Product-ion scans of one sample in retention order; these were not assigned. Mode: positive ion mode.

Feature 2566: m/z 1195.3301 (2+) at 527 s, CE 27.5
strong (>30%): 621.4877 745.4806 804.5533
medium (5-30%): 599.5049 622.4913 746.4822 805.5569
weak (<5%): 198.0890 313.2755 356.8904 406.1138 489.2417 495.1549 600.5130 621.3376 623.5026 1065.6681 1337.9392 1659.0597

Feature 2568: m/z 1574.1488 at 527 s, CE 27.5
strong (>30%): 184.0740
weak (<5%): 125.0002 146.9813 154.9873 163.1464 187.0505 188.3264 210.7396 246.2296 335.2366 362.3031 430.1631 545.3612 574.7176 621.4881 658.4801 659.2316 1248.9945

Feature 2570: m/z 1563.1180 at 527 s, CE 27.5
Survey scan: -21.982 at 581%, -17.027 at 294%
strong (>30%): 184.0740
weak (<5%): 125.0003 146.9821 198.0893 621.4938 622.4976 782.5764

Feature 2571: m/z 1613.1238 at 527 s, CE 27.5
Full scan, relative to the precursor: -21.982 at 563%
strong (>30%): 184.0740
medium (5-30%): 114.9353 122.5089 146.9817 225.1368 356.2633 396.9835 426.2407 430.3658 621.4931 622.4940 733.2338 745.4818 819.4052 944.7637

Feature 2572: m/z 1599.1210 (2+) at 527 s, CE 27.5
strong (>30%): 408.4829 507.9289 621.4865 622.4902 745.4819 804.5538 1445.2893
medium (5-30%): 233.8499

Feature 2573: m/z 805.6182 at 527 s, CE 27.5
strong (>30%): 86.0967 146.9823 184.0740 622.4911
medium (5-30%): 147.9857 313.2734 314.2793 600.5099 621.4882 746.4854
weak (<5%): 71.0859 79.0544 81.0702 87.1002 91.0548 91.9514 95.0860 107.0860 119.0858 489.2394 490.2421 599.5037

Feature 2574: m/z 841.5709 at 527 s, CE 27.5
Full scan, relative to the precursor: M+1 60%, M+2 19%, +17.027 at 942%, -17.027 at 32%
strong (>30%): 66.9884 68.9762 78.0846 91.9487 91.9550 122.0719 184.0744 334.9237 493.1363 615.8020

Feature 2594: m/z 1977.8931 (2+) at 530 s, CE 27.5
strong (>30%): 621.4874 745.4812 804.5546
medium (5-30%): 599.5059 622.4911 746.4828 805.5577 1586.1024
weak (<5%): 313.2747 478.3296 489.2377 600.5126 622.5884 623.4967 796.5920 804.4017 806.5496 875.9564 1587.1056 1886.5309 2071.2031 2829.5330

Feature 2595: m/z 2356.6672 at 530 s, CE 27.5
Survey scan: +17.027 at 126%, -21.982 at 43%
strong (>30%): 184.0740
medium (5-30%): 185.0766 621.4865 745.4799 782.5713 804.5557
weak (<5%): 184.0980 185.2988 198.0895 239.4135 339.4872 391.6064 622.4915 783.5773 1060.1492 1073.3340 1343.6671 1959.7050

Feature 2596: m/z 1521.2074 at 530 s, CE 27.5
strong (>30%): 184.0739
weak (<5%): 125.0002 133.8582 138.6658 172.4529 185.0768 191.6820 510.9271 737.2233 740.4689 773.4080 1040.6178 1416.0197

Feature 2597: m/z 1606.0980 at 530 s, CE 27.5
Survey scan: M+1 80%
strong (>30%): 184.0739
weak (<5%): 124.9996 133.1928 143.7222 151.9570 171.7272 185.0772 198.0880 292.0360 292.1360 344.9836 356.2589 365.4048

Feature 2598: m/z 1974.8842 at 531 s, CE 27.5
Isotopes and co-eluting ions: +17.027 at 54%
strong (>30%): 184.0737 198.0895 478.3313 526.3313 820.5235
medium (5-30%): 140.2640 140.6631 144.3934 151.8105 154.7823 175.8095 253.9369 527.3359 545.3046 673.4282 673.9305 708.4506 761.4485 801.5502 821.5184 1124.7600 1194.3750

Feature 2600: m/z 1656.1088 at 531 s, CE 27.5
strong (>30%): 184.0740
medium (5-30%): 125.0001 185.0769 245.1393 262.1857 330.4057 376.0821 467.6849 717.4948
weak (<5%): 122.2895 144.1086 150.6158

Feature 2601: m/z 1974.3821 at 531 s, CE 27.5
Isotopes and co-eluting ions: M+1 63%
strong (>30%): 184.0739 526.3325
medium (5-30%): 185.0772 198.0894 229.7968 246.6474 254.6979 478.3299 507.5348 507.6060 801.5502 922.2603 1601.5763

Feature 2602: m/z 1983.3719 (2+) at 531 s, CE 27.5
strong (>30%): 526.3325 782.5744 783.5770 808.5934 1200.8177 1201.3030 1591.5920 1592.0835 1628.8811
medium (5-30%): 285.7924 367.9013 496.4589 527.3353 693.4247

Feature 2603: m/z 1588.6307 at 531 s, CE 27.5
strong (>30%): 184.0740
medium (5-30%): 146.9823 621.4869 622.4909 623.4943 745.4806 746.4839
weak (<5%): 125.0004 185.0769 198.0889 313.2737 599.5117 600.5162 601.5147 647.5084 747.4879 782.5768 804.5497 805.5632 806.5649 807.5759

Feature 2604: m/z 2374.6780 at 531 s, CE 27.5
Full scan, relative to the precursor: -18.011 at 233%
strong (>30%): 184.0740
medium (5-30%): 185.0773
weak (<5%): 186.0781 190.4159 198.0899 298.5465 354.1416 362.8373 363.9496 398.9828 430.6026 621.4916 745.4856 782.5738 783.5770 805.5642 808.5946 1230.7667 1278.2964 1540.1016 1554.6840 1736.7253

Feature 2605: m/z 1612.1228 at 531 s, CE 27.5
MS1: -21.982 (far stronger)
strong (>30%): 146.9822 184.0739 621.4843 647.5054 745.4818 771.5001
medium (5-30%): 129.7757 142.2431 293.0884 307.6120 819.5089 1279.9235 1506.6505

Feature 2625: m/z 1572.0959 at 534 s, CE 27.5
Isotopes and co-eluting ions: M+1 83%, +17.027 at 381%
strong (>30%): 184.0740
weak (<5%): 125.0000 153.1506 193.2033 273.7364 285.5967 403.0356 595.6892 647.5060 780.8845 782.5734 808.5952 1118.4789

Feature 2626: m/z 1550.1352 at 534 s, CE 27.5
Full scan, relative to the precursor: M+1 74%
strong (>30%): 184.0740
weak (<5%): 124.9997 185.0767 437.1976 583.5503 808.5928 875.4353

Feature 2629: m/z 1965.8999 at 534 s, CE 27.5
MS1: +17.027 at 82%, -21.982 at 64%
strong (>30%): 184.0740 621.4871
medium (5-30%): 146.9820 198.0895 622.4984 745.4749 782.5718 804.5523 1157.4827 1308.4873
weak (<5%): 145.6686 155.5245 156.9758 180.8513 198.4586 284.7140 478.6958 504.1883 555.3835 617.2305 640.9003 1155.6476

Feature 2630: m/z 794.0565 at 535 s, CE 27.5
strong (>30%): 184.0740
weak (<5%): 86.0967 91.9527 125.0001 185.0777

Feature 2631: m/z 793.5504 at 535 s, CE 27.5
strong (>30%): 184.0740
weak (<5%): 86.0966 91.9498 104.1073 125.0002 185.0778

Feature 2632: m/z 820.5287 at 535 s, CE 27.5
strong (>30%): 184.0740
medium (5-30%): 86.0968
weak (<5%): 91.9480 91.9545 125.0002 162.9572

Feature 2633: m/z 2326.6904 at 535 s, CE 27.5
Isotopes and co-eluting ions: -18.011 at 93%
strong (>30%): 184.0738
medium (5-30%): 782.5706 2038.8127 2044.4800
weak (<5%): 171.1053 172.3380 378.6394 401.3009 402.0776 980.5574

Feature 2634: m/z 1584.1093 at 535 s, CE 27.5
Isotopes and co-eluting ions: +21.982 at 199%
strong (>30%): 184.0743
medium (5-30%): 125.0007 144.5923 160.5466 185.0771 187.4312 232.7627 263.2182 278.7756 321.5856 594.6118 694.5150 753.2889

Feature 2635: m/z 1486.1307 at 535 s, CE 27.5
strong (>30%): 184.0739
medium (5-30%): 215.4365 221.9848 278.1593

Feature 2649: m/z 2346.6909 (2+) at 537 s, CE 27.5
strong (>30%): 782.5723
medium (5-30%): 608.4145 621.4911 622.5012 637.4621 745.4826 746.4778 783.5743 796.5905 804.5607 805.5508 1564.1234 1608.6250 2648.3604 2816.9409
weak (<5%): 385.4036

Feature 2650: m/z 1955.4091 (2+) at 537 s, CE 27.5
strong (>30%): 621.4902 782.5702
medium (5-30%): 275.3206 337.7013 385.3385 415.0114 435.6586 635.8436 745.4807 780.7341 783.5810 804.5588 1551.9558 1564.1498

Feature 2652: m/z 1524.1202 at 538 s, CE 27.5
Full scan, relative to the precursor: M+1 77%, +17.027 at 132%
strong (>30%): 184.0740
weak (<5%): 125.0002 782.5742

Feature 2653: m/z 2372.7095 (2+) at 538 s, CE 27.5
strong (>30%): 621.4882 745.4843 782.5723 783.5733 804.5545 808.5887
medium (5-30%): 526.3344 622.4932 623.5036 647.5051 648.5084 746.4847 771.5005 805.5595 806.5593 809.5920 830.5778 831.5743 1564.1271 1565.1580 1590.1428 1591.1370

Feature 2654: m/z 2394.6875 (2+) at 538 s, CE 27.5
strong (>30%): 621.4868 647.5027 745.4809 771.4953 804.5541 830.5698
medium (5-30%): 622.4899 625.5207 648.5082 746.4840 772.5049 796.5817 805.5560 831.5728
weak (<5%): 489.2411 599.5066 782.5746 806.5612 822.6116 1586.1208 1612.1250 3263.9880

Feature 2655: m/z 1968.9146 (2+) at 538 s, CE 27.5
strong (>30%): 782.5713 783.5706
medium (5-30%): 621.4902 622.4941 623.4921 647.5047 745.4807 746.4854 784.5751 804.5501 805.5618 806.5673 808.5875 809.5947 1564.1234 1565.1437 1590.1575 1591.1842 1597.5377 3036.9988
weak (<5%): 2036.6304 2037.2046

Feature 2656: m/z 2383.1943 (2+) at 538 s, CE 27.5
strong (>30%): 621.4868 622.4907 745.4803 804.5533 805.5567 830.5697
medium (5-30%): 599.5078 623.4952 647.5032 648.5132 746.4829 747.4879 771.4960 772.4981 782.5773 806.5588 831.5803 1587.1002
weak (<5%): 780.5616 783.5746 796.5930 1586.1185

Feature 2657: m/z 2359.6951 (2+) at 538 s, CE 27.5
strong (>30%): 621.4855 745.4839 782.5761 783.5829 804.5517 805.5607 808.5928
medium (5-30%): 573.4153 622.4952 647.4999 746.4879 780.5572 799.0389 800.7711 809.5859 1590.1901 2896.4807

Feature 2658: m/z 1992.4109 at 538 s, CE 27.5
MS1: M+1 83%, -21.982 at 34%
strong (>30%): 184.0740 621.4871 622.4916 647.5026 745.4800
medium (5-30%): 146.9821 198.0894 599.5089 623.4940 648.5078 746.4822 771.4988 804.5538 805.5584 830.5663 831.5718
weak (<5%): 313.2742 489.2424 625.5238 747.4839 782.5774 806.5675

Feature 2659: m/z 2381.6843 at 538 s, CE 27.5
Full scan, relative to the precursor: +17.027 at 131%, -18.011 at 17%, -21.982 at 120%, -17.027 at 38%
strong (>30%): 184.0739 621.4868 647.5013 745.4816 804.5541
medium (5-30%): 198.0893 599.5054 622.4905 622.5833 648.5073 746.4900 771.4970 782.5723 805.5606 830.5678 1837.0482
weak (<5%): 185.0757 313.2737 489.2419 664.9156 1110.6409 1295.1542

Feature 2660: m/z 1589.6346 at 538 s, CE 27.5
strong (>30%): 184.0740
weak (<5%): 124.9999 146.9824 198.0891 621.4929 622.4940 782.5805 808.5976

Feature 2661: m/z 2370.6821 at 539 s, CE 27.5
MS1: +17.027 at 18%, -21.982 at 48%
strong (>30%): 184.0740 621.4874 622.4910 745.4811 804.5522
medium (5-30%): 198.0895 597.4886 599.5098 623.4974 647.5029 648.5098 721.4824 746.4858 747.4911 771.4996 780.5582 782.5731 805.5509 830.5762 831.5764
weak (<5%): 621.5861 2314.4707

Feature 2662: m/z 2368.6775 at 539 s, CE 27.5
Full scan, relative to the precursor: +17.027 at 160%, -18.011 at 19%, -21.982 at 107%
strong (>30%): 184.0740 621.4861 745.4808 804.5531
medium (5-30%): 198.0889 545.6166 599.4976 621.5723 622.4934 647.5088 805.5530 1374.7666 1511.8563 1537.4528 2008.6582
weak (<5%): 182.9214 270.2507 313.2744

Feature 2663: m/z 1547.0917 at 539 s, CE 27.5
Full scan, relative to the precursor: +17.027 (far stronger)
strong (>30%): 184.0739
medium (5-30%): 185.0769 621.4870 622.4920
weak (<5%): 146.9814 165.1464 196.4922 229.5533 230.4489 244.5222 745.4775 804.5507

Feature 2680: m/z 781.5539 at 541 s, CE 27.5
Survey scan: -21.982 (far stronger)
strong (>30%): 86.0967 146.9823 184.0740 598.4907
medium (5-30%): 91.9532 576.5093 597.4879 722.4803
weak (<5%): 81.0699 87.1001 95.0862 216.1312 538.5983 745.4559

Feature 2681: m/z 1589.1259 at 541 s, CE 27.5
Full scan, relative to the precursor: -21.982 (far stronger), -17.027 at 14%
strong (>30%): 184.0740 647.5039
medium (5-30%): 146.9823 575.5086 597.4843 598.4894 648.5047 721.4821 722.4824 771.4935 772.5036 780.5490 781.5621 830.5752 831.5767
weak (<5%): 124.9999 185.0766 198.0891 339.2895 576.5109 622.4940 647.6014

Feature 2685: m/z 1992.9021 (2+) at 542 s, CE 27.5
strong (>30%): 597.4943 647.5034 771.4974 780.5532 830.5687
medium (5-30%): 383.9882 569.3690 579.1647 721.4878

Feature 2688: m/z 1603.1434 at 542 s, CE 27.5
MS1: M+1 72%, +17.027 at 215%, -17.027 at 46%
strong (>30%): 184.0738
medium (5-30%): 124.4443 124.9994 127.1978 130.9801 133.9694 137.9945 247.7422 290.4989 344.9797 395.6371 771.4918 1341.4250 1483.4089

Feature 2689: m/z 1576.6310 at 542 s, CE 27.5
strong (>30%): 184.0739
medium (5-30%): 146.9820 191.9136 207.6607 328.3221 412.4671 425.6796 482.7364 597.4885 598.4966 621.4916 622.4908 647.5005 721.4845 745.4810 766.8940 1438.3885

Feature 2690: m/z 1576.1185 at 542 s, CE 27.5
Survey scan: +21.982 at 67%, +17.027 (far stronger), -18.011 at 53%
strong (>30%): 184.0738
medium (5-30%): 116.5751 131.0881 134.7380 146.9819 148.1703 174.7882 177.4568 198.0905 374.0834 456.2109 476.3580 597.4882 621.4892 647.5114 656.1186 1475.9296

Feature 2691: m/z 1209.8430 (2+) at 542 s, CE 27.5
strong (>30%): 184.0725 190.3808 498.2964 647.5037 1985.4674 2234.1951

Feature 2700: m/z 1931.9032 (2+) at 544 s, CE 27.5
strong (>30%): 597.4885 721.4801 758.5718 780.5540 781.5568
medium (5-30%): 502.3338 575.5035 598.4927 621.4908 622.4894 647.5051 722.4818 759.5742 771.4962 782.5684 805.5570 830.5785 1516.1221
weak (<5%): 576.5150 804.5594 806.5610 1540.1294

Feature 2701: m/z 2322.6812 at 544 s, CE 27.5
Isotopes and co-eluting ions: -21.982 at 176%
strong (>30%): 184.0739 597.4874 598.4902 721.4800 722.4813 780.5540
medium (5-30%): 198.0896 575.5043 576.5104 599.4963 621.4870 647.5027 648.5118 745.4778 758.5714 771.4972 781.5592 782.5648 830.5721 831.5709
weak (<5%): 465.2406 723.4940

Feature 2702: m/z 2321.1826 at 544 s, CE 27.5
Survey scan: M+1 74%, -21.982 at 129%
strong (>30%): 184.0739 597.4883 721.4806 780.5538
medium (5-30%): 198.0893 478.3325 502.3320 507.6963 575.5040 576.5154 598.4890 621.4900 622.4885 647.5052 709.1195 722.4871 745.4813 758.5734 771.5045 781.5568 830.5668
weak (<5%): 185.0768

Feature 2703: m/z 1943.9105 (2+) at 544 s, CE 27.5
strong (>30%): 597.4865 598.4918 721.4797 722.4816 780.5544 781.5588
medium (5-30%): 575.5019 576.5111 621.4897 647.5006 648.5142 723.4889 758.5768 759.5820 771.4964 772.4896 780.6927 782.5615 804.5574 830.5706 831.5806 1538.1108

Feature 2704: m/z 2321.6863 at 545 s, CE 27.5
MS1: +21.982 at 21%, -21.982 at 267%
strong (>30%): 184.0739 597.4874 721.4799 780.5536
medium (5-30%): 198.0896 575.5071 576.5074 598.4909 621.4914 647.5042 722.4843 745.4836 771.5023 781.5571 830.5704
weak (<5%): 345.6331 465.2448 502.3357 648.5038 804.5642 1478.4755 2287.0420

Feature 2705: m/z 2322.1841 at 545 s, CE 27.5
strong (>30%): 184.0739 597.4879 598.4906 721.4802 780.5538
medium (5-30%): 198.0898 507.5946 575.5060 576.5099 599.4974 621.4893 647.5044 648.5068 722.4865 771.4973 780.6927 781.5579 782.5627 830.5731
weak (<5%): 465.2424 721.5981 758.5764

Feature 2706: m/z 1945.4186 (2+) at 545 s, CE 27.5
strong (>30%): 575.5087 597.4893 598.4943 721.4811 758.5706 780.5558 781.5527 782.5609 808.5968
medium (5-30%): 502.3311 576.5107 599.4967 647.5067 648.5033 722.4886 759.5813 830.5761 831.5802 1186.8185 1187.3280 1566.1471 1567.1562

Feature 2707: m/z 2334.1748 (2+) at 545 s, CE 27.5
strong (>30%): 597.4898 721.4813 780.5559 781.5569
medium (5-30%): 329.1537 443.9079 575.5056 598.4954 599.4872 621.4864 647.5043 648.5077 722.4895 745.4797 771.4975 804.5540 805.5696 830.5710 831.5729 2443.5833

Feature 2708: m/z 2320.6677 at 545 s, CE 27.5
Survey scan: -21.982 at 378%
strong (>30%): 184.0741 597.4885 721.4790 780.5556
medium (5-30%): 185.0782 198.0890 478.3291 502.3272 503.3327 535.5563 575.5056 598.4906 621.4876 647.5020 722.4837 724.1692 745.4731 759.5769 781.5570 804.5609
weak (<5%): 176.9264

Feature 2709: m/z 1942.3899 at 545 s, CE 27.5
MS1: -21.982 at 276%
strong (>30%): 146.9823 184.0741 597.4869 721.4803 780.5560
medium (5-30%): 198.0896 505.5353 575.5063 597.5815 598.4922 647.5028 650.2759 722.4853 771.4874 781.5591 804.5546 830.5721 1598.0790 1762.6969
weak (<5%): 233.6947 291.0758 599.9891

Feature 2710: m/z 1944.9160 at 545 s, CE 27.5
strong (>30%): 184.0739
medium (5-30%): 146.9822 198.0895 575.5060 597.4880 598.4887 721.4804 758.5754 780.5508 781.5585
weak (<5%): 185.0773 502.3312 576.5084 599.4942 647.5078 648.5144 722.4833 771.4996 782.5648 1126.9254 1509.1538 1690.4177

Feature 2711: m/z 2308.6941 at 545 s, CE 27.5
strong (>30%): 184.0740 597.4884 721.4752 780.5546
medium (5-30%): 198.0894 575.5092 598.4938 621.4817 722.4813 745.4857 758.5708 781.5569 804.5537
weak (<5%): 185.0772 261.5948 293.3120 412.5773 419.1306 502.3343 576.5143 1275.5398 1599.1367

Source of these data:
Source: Mus musculus
MS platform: Thermo Q Exactive Orbitrap
This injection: medium: high-fat diet; treatment: dimethyl fumarate; material: blood plasma; chromatography: Reversed phase; Thermo Acclaim C30 (150 x 2.1mm,3um)
Data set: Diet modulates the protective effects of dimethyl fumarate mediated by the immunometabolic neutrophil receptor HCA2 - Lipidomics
